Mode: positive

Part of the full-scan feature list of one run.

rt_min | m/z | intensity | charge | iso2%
4.89 | 169.982 | 1.4e1 | - | -
4.90 | 113.965 | 4.0e1 | - | -
4.90 | 112.969 | 8.1e0 | - | -
4.91 | 509.133 | 4.2e1 | - | -
4.92 | 607.164 | 1.3e1 | - | -
4.92 | 143.966 | 6.1e0 | - | -
4.93 | 852.259 | 8.4e0 | - | -
4.94 | 112.017 | 1.7e1 | - | -
4.94 | 111.992 | 8.3e0 | - | -
4.95 | 225.076 | 1.6e1 | - | -
4.95 | 102.018 | 8.7e0 | - | -
4.95 | 156.969 | 8.1e0 | - | -
4.96 | 581.159 | 2.5e1 | - | -
4.96 | 712.217 | 1.1e1 | - | -
4.96 | 100.509 | 9.0e0 | - | -
4.96 | 273.180 | 1.5e1 | - | -
4.97 | 142.960 | 8.1e0 | - | -
4.97 | 217.111 | 6.1e0 | - | -
4.99 | 130.971 | 3.9e1 | - | -
4.99 | 700.189 | 2.8e1 | - | -
4.99 | 115.968 | 9.4e0 | - | -
4.99 | 112.959 | 8.9e0 | - | -
5.00 | 102.093 | 2.3e1 | - | -
5.00 | 100.509 | 1.5e1 | - | -
5.01 | 158.005 | 1.5e1 | - | -
5.03 | 209.159 | 2.0e1 | - | -
5.04 | 569.821 | 1.4e1 | - | -
5.04 | 110.022 | 1.2e1 | - | -
5.05 | 130.008 | 6.1e0 | - | -
5.06 | 589.197 | 1.6e1 | - | -
5.07 | 182.983 | 2.1e1 | - | -
5.07 | 102.096 | 2.4e1 | - | -
5.07 | 115.973 | 1.8e1 | - | -
5.08 | 115.968 | 9.1e0 | - | -
5.08 | 114.976 | 7.4e0 | - | -
5.09 | 155.004 | 3.0e1 | - | -
5.10 | 331.088 | 1.3e1 | - | -
5.10 | 107.069 | 5.1e0 | - | -
5.11 | 743.211 | 4.3e1 | - | -
5.11 | 185.986 | 1.2e1 | - | -
